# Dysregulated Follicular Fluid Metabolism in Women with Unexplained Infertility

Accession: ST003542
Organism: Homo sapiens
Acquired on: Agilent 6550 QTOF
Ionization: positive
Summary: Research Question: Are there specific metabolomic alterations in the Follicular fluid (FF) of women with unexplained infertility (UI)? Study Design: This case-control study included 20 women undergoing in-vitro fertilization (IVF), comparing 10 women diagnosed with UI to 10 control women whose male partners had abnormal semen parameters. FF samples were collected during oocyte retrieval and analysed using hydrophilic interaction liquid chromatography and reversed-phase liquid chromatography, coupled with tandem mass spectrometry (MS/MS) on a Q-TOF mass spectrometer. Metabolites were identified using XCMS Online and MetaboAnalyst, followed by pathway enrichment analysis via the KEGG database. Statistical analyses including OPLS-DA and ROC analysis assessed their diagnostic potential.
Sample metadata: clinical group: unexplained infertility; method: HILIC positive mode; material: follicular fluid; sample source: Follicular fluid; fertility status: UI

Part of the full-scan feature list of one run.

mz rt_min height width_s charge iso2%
890.5319 2.05 1.9e3 18 - -
900.6734 2.05 1.6e3 17 - -
398.1963 2.05 1.4e3 39 - -
848.6428 2.10 7.0e3 26 1 -
858.5890 2.10 6.1e3 23 1 -
852.6652 2.10 5.4e3 62 1 -
850.5620 2.10 5.2e3 72 1 25
846.5309 2.10 4.5e3 33 1 -
823.5366 2.10 3.9e3 90 - -
864.6279 2.10 3.4e3 46 1 -
862.6214 2.10 2.9e3 19 - -
904.7011 2.10 2.1e3 19 - -
845.6467 2.10 1.7e3 53 - -
860.6052 2.15 4.2e3 29 1 -
842.6298 2.15 2.9e3 72 1 -
866.6427 2.15 1.9e3 29 - -
854.6851 2.15 1.9e3 36 - -
615.4788 2.15 1.1e3 17 - -
802.5314 2.20 1.2e3 24 - -
800.6075 2.33 4.5e3 18 - -
778.5345 2.33 3.5e3 79 1 -
559.4665 2.38 6.9e3 13 - -
575.4621 2.38 5.2e3 13 - -
279.2291 2.38 4.8e3 18 - -
557.4487 2.38 4.8e3 13 - -
561.4814 2.38 3.8e3 18 - -
533.4495 2.38 2.6e3 15 - -
719.5677 2.46 4.1e3 104 - -
551.3837 2.46 1.7e3 38 - -
577.3658 2.46 1.5e3 39 - -
749.5859 2.46 1.4e3 13 - -
953.6246 2.50 4.0e3 53 1 -
679.5042 2.50 3.8e3 25 1 -
124.9982 2.50 3.0e3 39 - -
538.3844 2.50 2.8e3 89 - -
678.4964 2.50 2.0e3 13 - -
310.3076 2.50 1.4e3 36 - -
551.3235 2.50 1.2e3 30 - -
838.5046 2.55 3.3e3 103 - -
317.2468 2.55 2.1e3 37 - -
